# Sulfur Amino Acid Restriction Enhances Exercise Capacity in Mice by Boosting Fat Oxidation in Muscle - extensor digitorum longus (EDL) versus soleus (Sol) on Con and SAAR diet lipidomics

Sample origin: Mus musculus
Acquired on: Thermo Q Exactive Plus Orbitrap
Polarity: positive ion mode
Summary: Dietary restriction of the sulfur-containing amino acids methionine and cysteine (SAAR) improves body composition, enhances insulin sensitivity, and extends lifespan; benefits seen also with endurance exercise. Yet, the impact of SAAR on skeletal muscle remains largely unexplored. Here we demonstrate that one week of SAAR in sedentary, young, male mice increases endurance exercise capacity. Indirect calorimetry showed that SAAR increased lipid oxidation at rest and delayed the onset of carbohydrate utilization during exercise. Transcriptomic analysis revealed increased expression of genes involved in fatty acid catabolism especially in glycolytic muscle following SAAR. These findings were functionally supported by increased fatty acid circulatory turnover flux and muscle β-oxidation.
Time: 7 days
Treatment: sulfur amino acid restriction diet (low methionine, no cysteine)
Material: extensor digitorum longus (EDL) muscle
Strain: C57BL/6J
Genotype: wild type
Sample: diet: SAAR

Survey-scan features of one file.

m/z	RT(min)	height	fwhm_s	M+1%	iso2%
287.237	8.87	1.0e6	11	22	-
584.474	8.92	6.1e5	15	32	6
454.389	9.00	5.3e5	9	25	-
540.448	9.02	8.5e5	15	30	6
394.353	9.02	6.5e5	12	21	-
554.177	9.05	3.7e6	10	53	33
371.101	9.05	2.1e6	10	26	18
582.208	9.05	6.0e5	10	43	24
636.255	9.05	5.9e5	10	48	25
537.150	9.05	4.3e5	9	40	22
496.421	9.17	9.7e5	15	29	4
524.372	9.20	2.4e6	11	30	4
697.646	9.30	6.6e5	12	44	9
353.341	9.30	5.9e5	11	22	-
747.534	9.30	3.3e5	10	80	-
269.099	9.32	1.0e6	12	18	4
452.395	9.32	9.0e5	15	26	4
717.614	9.37	3.1e6	10	51	12
739.596	9.37	6.9e5	10	49	11
816.719	9.37	4.6e5	12	55	-
790.704	9.37	3.9e5	12	55	13
725.521	9.37	3.7e5	10	71	-
703.508	9.42	4.2e5	10	69	-
681.495	9.47	4.4e5	10	68	-
408.368	9.50	5.3e5	13	22	-
788.610	9.50	3.3e5	12	38	10
256.263	9.52	6.9e5	12	17	-
659.482	9.55	4.3e5	12	74	-
313.216	9.57	3.7e5	9	18	-
446.347	9.60	4.5e5	15	23	-
744.583	9.60	3.5e5	12	43	-
451.303	9.62	6.1e5	15	23	-
637.468	9.62	4.4e5	12	67	-
429.321	9.64	7.0e5	16	26	-
615.455	9.67	4.2e5	10	69	-
700.557	9.69	4.0e5	10	35	8
445.120	9.72	5.7e5	10	27	20
494.173	9.72	3.5e5	9	28	20
593.442	9.74	3.7e5	12	89	-
628.195	9.77	4.3e6	10	59	40
371.101	9.77	5.1e5	10	17	16
313.273	9.77	4.0e5	13	20	-
710.273	9.77	3.3e5	10	57	34
656.226	9.77	3.3e5	10	55	30
282.279	9.82	2.0e6	12	20	-
656.531	9.82	3.9e5	10	34	-
571.429	9.84	3.7e5	10	59	-
772.693	9.84	3.2e5	12	51	-
699.603	9.86	1.2e6	13	45	-
612.504	9.96	3.7e5	11	33	-
754.739	9.98	7.9e6	8	50	12
798.765	9.98	1.5e6	10	59	-
826.759	9.98	3.9e5	7	51	-
740.723	9.98	3.9e5	8	62	-
840.775	9.98	3.6e5	7	65	-
681.650	10.01	6.8e7	10	47	11
768.754	10.01	7.0e6	8	48	13
780.754	10.01	6.0e6	10	56	-
782.771	10.01	1.9e6	8	56	13
739.703	10.01	1.6e6	8	43	11
777.718	10.01	1.5e6	15	43	11
726.707	10.01	8.7e5	10	54	-
763.703	10.01	6.3e5	8	48	15
705.634	10.01	5.6e5	17	25	-
663.639	10.01	4.0e5	13	55	-
770.734	10.01	3.3e5	8	50	-
645.628	10.01	3.3e5	14	47	-
625.587	10.03	8.1e5	11	41	-
568.478	10.05	3.5e5	11	-	-
832.712	10.05	3.3e5	24	74	-
701.619	10.08	1.8e8	14	49	14
723.600	10.08	2.2e7	14	50	12
774.707	10.08	1.9e7	18	54	15
788.723	10.08	1.5e7	18	53	15
746.676	10.08	1.1e7	17	51	-
665.597	10.08	2.3e6	13	47	12
783.671	10.08	1.7e6	20	-	-
797.687	10.08	1.4e6	25	-	-
718.644	10.08	1.2e6	13	53	18
761.695	10.08	7.9e5	18	29	-
537.878	10.08	5.2e5	6	-	-
811.702	10.08	4.3e5	17	54	-
701.023	10.08	3.5e5	13	52	-
818.733	10.10	6.0e6	17	58	18
683.608	10.10	2.1e6	13	46	14
384.325	10.10	1.1e6	14	28	-
739.574	10.10	8.6e5	13	53	12
846.728	10.10	7.1e5	28	55	-
732.660	10.10	6.0e5	15	53	-
702.208	10.10	3.8e5	10	49	-
759.671	10.12	2.8e6	21	52	14
860.744	10.12	6.5e5	21	58	16
790.702	10.15	1.4e6	17	50	14
784.675	10.15	9.4e5	17	29	-
798.690	10.15	8.0e5	20	30	-
804.746	10.15	6.9e5	17	23	-
948.718	10.15	4.5e5	11	51	19
816.718	10.15	3.2e5	37	53	-
800.723	10.17	2.7e7	17	58	17
748.683	10.17	1.6e6	15	17	5
760.691	10.17	1.6e6	18	-	-
283.263	10.22	1.7e6	11	20	-
325.310	10.22	1.6e6	11	22	-
265.252	10.24	2.2e6	11	20	2
365.302	10.24	1.8e6	10	21	-
442.425	10.24	3.3e5	11	28	-
904.692	10.26	6.3e5	10	42	15
395.388	10.31	3.4e5	11	27	-
860.666	10.36	6.9e5	10	52	14
699.604	10.38	1.1e6	11	48	-
772.692	10.38	3.9e5	11	56	-
411.310	10.43	4.8e5	14	25	-
433.292	10.43	4.0e5	11	25	-
428.336	10.45	9.3e5	11	25	-
816.640	10.45	8.1e5	11	45	11
715.634	10.45	3.5e5	11	43	-
702.213	10.52	3.1e6	9	63	39
568.191	10.55	9.8e5	10	34	23
772.614	10.57	9.2e5	11	40	10
709.681	10.57	8.4e5	10	48	11
284.294	10.57	4.8e5	13	20	-
729.650	10.67	3.8e6	11	51	12
816.754	10.67	7.4e5	11	56	12
828.755	10.67	7.4e5	10	59	30
751.632	10.67	3.7e5	11	59	12
728.588	10.69	9.7e5	11	42	9
310.310	10.84	2.5e6	11	23	3
684.562	10.84	8.8e5	10	39	9
341.305	10.84	3.4e5	11	22	-
332.292	10.86	4.4e5	10	23	-
640.536	10.98	8.6e5	11	36	10
596.510	11.12	8.1e5	10	32	8
336.326	11.19	1.2e6	10	24	-
776.232	11.31	1.8e6	10	69	50
552.483	11.31	7.3e5	10	32	4
360.325	11.36	4.1e5	9	-	-
642.210	11.41	8.7e5	10	49	28
391.284	11.48	7.1e7	10	26	3
464.373	11.48	1.2e7	11	32	4
490.389	11.48	1.2e7	11	34	5
413.265	11.48	9.4e6	11	26	3
478.389	11.48	9.1e6	11	32	6
436.341	11.48	5.0e6	11	27	4
279.159	11.48	4.2e6	10	17	-
803.542	11.48	2.5e6	7	59	15
798.587	11.48	2.1e6	7	53	15
492.404	11.48	1.9e6	11	34	6
450.357	11.48	1.0e6	11	30	-
429.240	11.48	4.8e5	10	29	-
508.457	11.50	5.6e5	10	28	-
596.223	11.50	3.6e5	9	35	22
371.315	11.57	1.0e6	10	22	-
312.326	11.74	3.5e5	13	26	-
697.658	11.88	1.1e6	9	43	12
437.446	11.88	1.1e6	13	31	-
338.341	11.91	7.0e7	11	24	3
360.323	11.91	1.1e7	13	23	2
675.676	11.91	6.3e6	9	49	12
321.315	11.91	1.9e6	11	23	3
383.399	11.91	7.5e5	11	27	-
850.251	12.07	1.2e6	10	75	54
783.672	12.07	8.1e5	73	50	14
585.240	12.10	9.1e5	11	21	-
637.624	12.21	3.3e6	11	43	10
716.229	12.21	8.5e5	9	52	38
724.729	12.21	7.9e5	11	54	13
710.713	12.21	6.2e5	11	50	13
736.729	12.21	4.4e5	10	43	-
657.593	12.31	1.5e7	13	48	11
702.647	12.31	1.5e6	13	50	10
679.574	12.31	1.2e6	11	40	9
639.581	12.31	7.3e5	13	48	14
715.646	12.31	5.6e5	13	50	11
674.619	12.31	4.7e5	11	48	10
739.646	12.31	4.1e5	13	48	-
716.666	12.31	3.2e5	13	49	13
730.682	12.33	4.6e6	13	53	13
744.697	12.33	4.5e6	13	53	14
756.697	12.33	3.7e6	13	52	-
753.661	12.33	3.4e5	13	51	16
366.372	12.36	8.4e5	11	25	-
670.241	12.36	3.4e5	10	39	26
388.357	12.45	6.9e5	10	24	-
419.315	12.48	5.1e5	33	29	-
663.640	12.59	8.1e5	14	43	-
704.522	12.59	6.9e5	13	40	11
647.422	12.67	3.5e5	11	41	-
683.608	12.69	4.0e6	16	52	-
770.713	12.69	1.4e6	16	54	-
782.713	12.69	9.8e5	14	52	-
728.666	12.69	4.5e5	14	53	-
924.270	12.79	6.7e5	10	84	60
671.609	12.79	5.2e5	11	47	11
340.357	12.86	1.1e6	10	21	-
778.538	12.90	3.5e6	10	50	12
730.538	12.90	1.6e6	17	47	13
904.591	12.90	4.1e5	10	56	19
800.520	12.93	3.7e5	10	47	-
754.538	12.95	7.1e5	10	48	12
828.553	12.95	4.5e5	16	58	-
366.372	12.98	1.3e6	11	22	-
790.247	13.00	4.3e5	9	73	50
836.543	13.05	1.1e6	18	50	15
724.728	13.09	3.3e5	11	50	-
665.655	13.12	2.3e7	11	48	11
752.760	13.12	5.6e6	10	52	14
738.744	13.12	4.6e6	8	47	13
764.760	13.12	3.2e6	10	54	-
766.776	13.12	1.9e6	8	54	14
782.770	13.12	1.6e6	10	54	-
723.708	13.12	6.9e5	10	44	-
710.712	13.12	6.3e5	13	53	16
647.643	13.12	4.3e5	11	56	-
747.707	13.12	3.8e5	10	49	-
804.553	13.14	8.2e6	11	49	13
703.574	13.14	3.4e6	10	43	9
613.271	13.14	3.4e6	10	25	4
761.723	13.14	9.4e5	18	44	13
826.534	13.14	9.1e5	10	47	10
725.556	13.14	4.4e5	10	42	13
780.553	13.19	1.6e6	22	48	-
786.505	13.19	3.5e5	10	49	-
716.665	13.21	4.7e5	14	44	-
795.707	13.21	4.7e5	15	50	26
386.341	13.21	3.3e5	14	33	-
685.624	13.23	9.4e7	13	50	13
772.728	13.23	1.9e7	17	56	15
784.728	13.23	1.9e7	15	55	-
730.681	13.23	7.7e6	15	52	13
707.605	13.23	7.2e6	13	49	13
667.612	13.23	4.5e6	13	47	13
702.648	13.23	4.1e6	14	49	12
743.677	13.23	2.5e6	17	49	11
781.692	13.23	1.8e6	14	50	15
767.677	13.23	1.8e6	15	60	17
844.749	13.23	6.1e5	17	57	15
531.407	13.26	1.7e7	11	34	6
758.713	13.26	1.5e7	18	55	14
802.738	13.26	5.7e6	24	58	15
830.733	13.26	6.9e5	15	66	18
816.718	13.26	5.0e5	41	61	-
627.476	13.26	3.2e5	13	42	-
706.537	13.28	5.9e6	11	43	11
618.512	13.28	2.6e6	13	42	6
553.389	13.28	2.4e6	13	34	6
604.497	13.28	2.0e6	13	36	7
630.512	13.28	1.9e6	14	36	2
632.528	13.28	1.1e6	11	35	-
576.465	13.28	5.8e5	14	40	-
648.523	13.28	4.8e5	11	43	-
756.553	13.30	2.9e6	20	43	10
728.519	13.30	5.9e5	11	41	-
421.284	13.33	4.7e5	10	32	-
609.592	13.35	4.1e5	11	37	-
762.506	13.37	1.1e6	10	44	12
792.553	13.37	1.1e6	11	54	13
744.553	13.40	4.3e5	10	43	16
854.569	13.40	3.4e5	10	60	-
830.569	13.44	8.8e6	11	55	15
852.550	13.44	1.0e6	11	52	-
782.569	13.49	2.6e6	11	48	12
808.574	13.49	3.6e5	10	-	-
447.346	13.51	1.4e6	11	34	4
390.336	13.51	7.2e5	8	26	-
564.429	13.51	6.2e5	10	31	-
732.553	13.56	1.7e7	13	43	11
754.535	13.56	1.8e6	13	41	7
550.628	13.59	1.2e6	13	39	8
818.568	13.59	5.9e5	10	53	12
699.639	13.63	6.5e5	11	46	-
810.503	13.68	9.9e5	8	54	-
832.584	13.68	6.1e5	11	-	-
788.522	13.70	4.7e6	8	49	13
720.553	13.77	6.1e5	10	46	12
913.528	13.77	3.9e5	8	59	-
829.051	13.80	5.8e5	11	16	-
806.569	13.82	1.8e8	11	52	14
828.549	13.82	1.3e7	13	49	-
963.905	13.82	6.3e6	13	66	23
844.524	13.82	5.8e5	14	62	-
817.557	13.82	4.3e5	11	64	-
831.558	13.82	3.8e5	13	-	-
864.621	13.82	3.5e5	8	69	-
758.569	13.87	5.1e7	11	47	13
838.536	13.87	8.1e5	11	56	13
782.569	13.89	4.3e7	10	48	-
780.551	13.89	3.0e6	14	45	-
785.577	13.89	1.1e6	8	13	-
983.874	13.91	4.4e7	13	66	24
804.551	13.91	3.5e6	11	45	-
384.325	13.91	1.1e6	15	26	-
746.569	13.98	1.2e6	11	47	13
693.686	13.98	1.0e6	13	48	13
832.584	14.01	1.1e7	11	55	15
854.566	14.01	1.1e6	11	56	-
809.587	14.05	1.2e7	11	30	5
784.582	14.05	6.9e6	28	50	14
830.566	14.05	2.2e6	11	52	-
764.522	14.08	2.0e7	10	48	13
731.606	14.08	1.1e7	10	47	12
713.655	14.08	5.2e6	11	50	12
786.504	14.08	3.1e6	11	51	12
812.759	14.08	1.4e6	13	58	24
753.588	14.08	1.1e6	10	41	10
808.486	14.08	5.4e5	11	57	16
846.729	14.08	3.3e5	100	-	-
830.770	14.08	3.2e5	21	67	-
800.758	14.10	1.1e6	13	64	14
716.522	14.10	7.5e5	10	46	12
641.303	14.12	9.6e6	10	30	4
740.522	14.12	8.4e5	10	47	14
646.258	14.12	7.3e5	10	26	-
723.381	14.12	4.1e5	11	44	-
454.108	14.15	5.0e5	11	25	69
772.527	14.17	5.6e5	10	47	-
734.569	14.19	1.8e7	11	44	11
756.551	14.19	1.8e6	10	42	-
536.165	14.22	2.7e6	10	41	25
790.538	14.24	9.6e6	11	50	13
812.519	14.24	2.0e6	11	50	13
665.583	14.24	6.6e5	11	44	13
834.501	14.24	4.4e5	10	52	-
790.573	14.27	4.5e6	11	52	-
820.584	14.27	1.9e6	11	52	15
812.555	14.27	4.9e5	11	54	12
535.436	14.27	3.2e5	8	31	-
766.538	14.29	1.5e6	10	48	13
742.538	14.29	5.9e5	11	44	12
772.585	14.29	5.8e5	17	55	13
746.286	14.29	3.9e5	11	35	-
788.520	14.29	3.4e5	8	38	-
840.553	14.34	9.0e5	10	49	25
796.584	14.34	4.5e5	11	54	-
766.573	14.34	4.3e5	10	45	-
742.574	14.34	3.8e5	10	44	-
781.758	14.36	4.8e5	77	-	-
760.585	14.41	5.2e7	11	48	13
782.566	14.41	6.0e6	11	46	7
783.068	14.41	4.5e5	8	-	-
867.544	14.41	4.1e5	11	48	-
733.622	14.41	3.3e5	8	40	-
691.598	14.45	3.2e5	13	-	-
792.587	14.50	6.5e5	25	59	-
778.537	14.52	6.5e5	10	51	16
748.528	14.55	1.4e7	11	49	13
770.509	14.55	3.2e6	11	49	12
418.367	14.55	9.8e5	8	26	-
792.491	14.55	6.2e5	11	51	-
360.323	14.55	5.4e5	221	-	-
660.308	14.57	1.3e6	10	25	-
682.290	14.57	5.9e5	8	28	-
677.335	14.57	3.9e5	10	28	-
464.373	14.59	9.7e5	103	-	-
724.527	14.59	8.5e5	10	40	9
700.528	14.59	3.8e5	11	-	-
718.538	14.64	9.3e5	10	44	10
856.582	14.69	4.2e6	11	54	14
774.543	14.69	2.6e6	11	52	15
796.525	14.69	6.5e5	11	51	15
834.600	14.71	3.4e7	11	54	16
718.574	14.71	4.3e5	10	44	-
786.600	14.73	1.2e7	11	48	12
810.600	14.76	1.0e7	10	51	14
750.543	14.76	1.9e6	10	46	10
832.583	14.76	1.2e6	10	57	-
726.543	14.78	6.6e5	11	48	-
772.525	14.78	4.0e5	10	52	-
679.375	14.83	3.6e5	11	38	-
774.601	14.85	6.9e5	13	50	14
759.672	14.90	1.9e6	70	42	12
836.517	14.90	1.1e6	14	48	-
784.676	14.90	4.4e5	103	29	-
744.589	14.90	3.9e5	11	45	-
792.553	14.92	4.4e7	10	51	14
610.184	14.92	8.7e6	10	58	33
814.535	14.92	7.2e6	13	50	14
837.619	14.92	2.0e6	8	29	5
746.606	14.92	1.1e6	10	42	13
797.687	14.92	9.5e5	70	52	15
790.703	14.92	5.9e5	73	59	-
830.509	14.92	3.9e5	11	55	-
744.554	14.95	2.2e6	11	43	13
759.637	14.95	1.5e6	10	43	14
463.331	14.95	8.2e5	8	32	-
768.554	14.97	4.3e6	10	49	12
625.576	14.97	9.0e5	13	41	-
790.536	14.97	8.0e5	11	54	-
762.543	14.97	4.0e5	10	42	-
766.535	14.97	3.9e5	13	42	-
669.334	15.02	2.4e7	11	32	4
751.412	15.02	9.9e5	11	43	-
674.289	15.04	1.4e6	11	31	-
812.616	15.04	1.2e6	11	53	13
794.610	15.04	4.2e5	10	37	-
818.569	15.04	3.7e5	10	55	-
762.601	15.06	1.3e6	10	51	14
610.624	15.06	1.2e6	11	39	7
772.630	15.06	5.2e5	10	53	-
537.535	15.09	6.7e6	13	39	7
624.640	15.09	2.2e6	13	38	8
